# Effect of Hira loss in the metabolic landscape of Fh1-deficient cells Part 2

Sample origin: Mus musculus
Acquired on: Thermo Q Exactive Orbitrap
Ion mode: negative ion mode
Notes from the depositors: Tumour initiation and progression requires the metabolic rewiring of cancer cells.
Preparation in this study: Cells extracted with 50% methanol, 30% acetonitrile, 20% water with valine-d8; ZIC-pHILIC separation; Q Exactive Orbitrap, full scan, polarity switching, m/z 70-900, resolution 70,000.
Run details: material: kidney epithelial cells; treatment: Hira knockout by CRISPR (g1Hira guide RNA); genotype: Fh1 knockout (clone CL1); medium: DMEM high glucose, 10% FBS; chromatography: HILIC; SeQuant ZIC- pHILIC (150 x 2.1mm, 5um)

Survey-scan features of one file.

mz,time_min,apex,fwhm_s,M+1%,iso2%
106.041,0.14,2.5e5,10,-,-
83.025,0.14,2.1e5,6,-,-
94.981,0.17,8.1e5,12,-,-
96.970,0.21,5.4e5,10,-,-
115.040,0.21,3.5e5,14,-,-
112.052,0.29,4.3e5,13,-,-
96.970,0.32,5.0e5,5,-,-
94.981,0.34,8.7e5,14,-,-
96.970,0.42,5.2e5,9,-,-
112.052,0.46,4.5e5,18,-,-
96.970,0.53,5.0e5,6,-,-
115.040,0.53,3.9e5,13,-,-
94.981,0.68,9.0e5,13,-,-
96.970,0.70,5.4e5,11,-,-
115.040,0.72,3.6e5,8,-,-
94.981,0.78,8.2e5,6,-,-
138.020,0.80,9.1e5,33,-,-
89.025,0.82,4.8e5,9,-,-
172.958,0.82,1.5e5,64,-,-
118.051,1.02,2.0e5,18,-,-
73.030,1.10,6.4e5,29,-,-
307.167,1.14,1.1e5,10,-,-
857.520,1.16,9.8e5,9,53,-
819.519,1.16,9.6e5,9,47,-
859.535,1.16,8.8e5,9,46,-
788.548,1.16,8.2e5,7,44,-
786.532,1.16,8.0e5,11,48,-
745.504,1.16,7.9e5,9,-,-
465.305,1.16,6.3e5,10,30,-
865.504,1.16,5.6e5,9,53,-
861.551,1.16,5.3e5,7,54,-
810.531,1.16,5.1e5,9,48,-
771.519,1.16,5.0e5,7,-,-
817.503,1.16,4.4e5,6,24,-
791.488,1.16,4.0e5,8,-,-
793.503,1.16,3.5e5,8,35,-
795.519,1.16,3.5e5,7,52,-
812.546,1.16,3.4e5,7,48,-
332.175,1.16,3.3e5,6,35,-
797.535,1.16,3.1e5,8,50,-
769.504,1.16,2.9e5,9,52,-
808.514,1.16,2.7e5,9,52,-
784.515,1.16,2.5e5,7,50,-
743.488,1.16,2.5e5,7,61,-
881.520,1.16,2.4e5,7,50,-
843.516,1.16,2.2e5,9,46,-
836.543,1.16,2.1e5,12,45,-
855.504,1.16,2.0e5,6,47,-
845.532,1.16,1.9e5,7,-,-
806.499,1.16,1.9e5,7,82,-
717.473,1.16,1.6e5,10,73,-
841.504,1.16,1.6e5,7,-,-
799.551,1.16,1.2e5,5,-,-
873.550,1.16,1.1e5,9,-,-
814.562,1.16,1.1e5,14,-,-
767.488,1.16,1.1e5,6,-,-
123.902,1.16,1.0e5,10,-,-
760.516,1.19,1.2e6,10,46,36
489.278,1.19,8.4e5,10,28,-
773.535,1.19,7.4e5,9,69,27
772.529,1.19,5.7e5,14,-,-
758.499,1.19,4.9e5,10,44,-
833.520,1.19,4.8e5,10,80,-
732.483,1.19,3.9e5,14,46,-
767.543,1.19,3.1e5,9,-,-
831.505,1.19,2.1e5,7,72,-
824.547,1.19,1.5e5,11,-,-
737.497,1.19,1.4e5,14,-,-
838.562,1.19,1.4e5,6,-,-
661.441,1.19,1.3e5,5,-,-
805.489,1.19,1.3e5,9,-,-
724.530,1.21,4.9e5,17,46,26
896.602,1.21,2.6e5,20,-,-
654.410,1.21,2.5e5,15,-,-
895.591,1.21,2.3e5,14,-,-
782.500,1.21,1.8e5,10,-,-
741.527,1.21,1.2e5,11,-,-
72.828,1.21,1.1e5,5,-,-
746.514,1.23,1.2e6,15,-,-
868.573,1.23,1.2e6,15,50,-
828.578,1.23,6.9e5,17,-,-
720.499,1.23,6.3e5,15,-,-
802.562,1.23,5.6e5,17,-,-
826.562,1.23,5.2e5,15,57,-
830.593,1.23,4.8e5,17,72,-
714.509,1.23,4.0e5,19,48,-
742.540,1.23,3.2e5,16,-,-
441.253,1.23,2.8e5,16,-,-
850.561,1.23,2.1e5,17,-,-
669.402,1.23,1.7e5,10,-,-
409.311,1.23,1.7e5,9,-,-
587.888,1.23,1.6e5,9,-,-
865.545,1.23,1.6e5,6,-,-
719.489,1.23,1.5e5,10,-,-
90.955,1.23,1.0e5,9,-,-
341.270,1.23,1.0e5,9,-,-
599.360,1.25,1.1e6,14,37,10
870.588,1.25,9.5e5,15,50,-
311.100,1.25,7.7e5,12,20,-
738.510,1.25,6.7e5,14,53,-
854.593,1.25,6.4e5,14,47,-
840.541,1.25,6.3e5,16,59,-
273.128,1.25,5.4e5,11,33,-
872.603,1.25,4.9e5,17,-,-
421.227,1.25,4.6e5,14,-,-
311.296,1.25,4.4e5,17,-,-
814.526,1.25,4.2e5,16,40,-
892.573,1.25,3.2e5,17,66,-
297.280,1.25,2.7e5,10,-,-
645.451,1.25,2.6e5,15,-,-
874.618,1.25,2.5e5,12,-,-
559.347,1.25,2.3e5,11,-,-
716.523,1.25,2.2e5,11,-,-
437.258,1.25,2.2e5,10,-,-
880.608,1.25,1.8e5,6,-,-
830.556,1.25,1.8e5,10,-,-
673.481,1.25,1.7e5,12,-,-
672.423,1.25,1.7e5,12,-,-
688.494,1.25,1.5e5,9,-,-
255.189,1.25,1.0e5,10,-,-
353.201,1.27,1.2e6,12,17,11
866.557,1.27,9.0e5,15,49,-
806.556,1.27,8.0e5,16,43,-
832.572,1.27,7.6e5,14,49,-
354.248,1.27,7.3e5,11,21,-
852.577,1.27,5.8e5,15,60,-
804.541,1.27,5.7e5,17,49,-
778.525,1.27,5.3e5,16,41,-
653.407,1.27,5.2e5,10,-,-
327.233,1.27,4.9e5,14,-,-
577.358,1.27,4.9e5,15,48,-
894.589,1.27,4.8e5,14,-,-
433.141,1.27,4.2e5,15,29,-
736.493,1.27,3.4e5,14,-,-
671.467,1.27,3.0e5,16,-,-
342.248,1.27,2.9e5,12,-,-
740.525,1.27,2.6e5,11,-,-
686.478,1.27,2.1e5,12,-,-
307.265,1.27,2.1e5,12,-,-
687.412,1.27,2.0e5,15,62,-
356.263,1.27,1.9e5,10,-,-
425.258,1.27,1.9e5,10,-,-
878.593,1.27,1.8e5,12,-,-
358.243,1.27,1.7e5,11,-,-
279.164,1.27,1.7e5,5,-,-
858.586,1.27,1.2e5,9,-,-
250.145,1.29,1.1e6,15,15,-
778.562,1.29,8.1e5,19,48,-
804.577,1.29,7.8e5,16,63,-
776.546,1.29,7.0e5,17,46,-
397.227,1.29,6.2e5,12,19,-
279.233,1.29,5.2e5,14,19,-
806.591,1.29,4.9e5,16,46,-
849.605,1.29,3.5e5,16,-,-
829.580,1.29,3.4e5,15,-,-
305.249,1.29,3.2e5,14,-,-
721.503,1.29,3.1e5,16,-,-
381.231,1.29,3.0e5,16,-,-
788.511,1.29,2.7e5,17,45,-
803.564,1.29,2.6e5,17,-,-
313.079,1.29,2.5e5,16,-,-
864.541,1.29,2.3e5,16,-,-
800.548,1.29,2.0e5,14,-,-
743.544,1.29,1.7e5,11,-,-
838.526,1.29,1.7e5,15,-,-
301.239,1.29,1.6e5,12,-,-
851.566,1.29,1.5e5,9,-,-
307.194,1.29,1.3e5,11,-,-
696.499,1.29,1.3e5,10,-,-
833.613,1.29,1.2e5,7,-,-
297.244,1.31,1.2e6,11,23,-
299.259,1.31,1.0e6,12,23,-
337.206,1.31,5.8e5,14,-,-
321.211,1.31,5.3e5,11,-,-
869.535,1.31,4.9e5,13,47,-
389.328,1.31,4.8e5,17,-,-
303.233,1.31,4.0e5,14,-,-
309.280,1.31,3.8e5,15,-,-
313.105,1.31,3.1e5,5,-,-
341.180,1.31,2.8e5,10,-,-
329.249,1.31,2.8e5,12,-,-
823.581,1.31,2.1e5,17,-,-
329.270,1.31,2.0e5,14,-,-
873.607,1.31,1.9e5,21,-,-
314.217,1.31,1.9e5,9,-,-
70.818,1.31,1.5e5,10,-,-
286.185,1.31,1.5e5,7,-,-
271.228,1.33,1.1e6,10,13,-
404.151,1.33,8.9e5,15,32,-
269.212,1.33,8.1e5,10,22,-
251.096,1.33,6.7e5,9,-,-
341.306,1.33,6.6e5,17,-,-
247.171,1.33,4.8e5,11,-,-
267.233,1.33,4.6e5,10,-,-
315.254,1.33,4.3e5,10,-,-
761.548,1.33,4.1e5,19,42,-
239.129,1.33,4.1e5,12,-,-
671.420,1.33,3.9e5,14,-,-
767.530,1.33,3.2e5,14,-,-
307.157,1.33,2.9e5,10,-,-
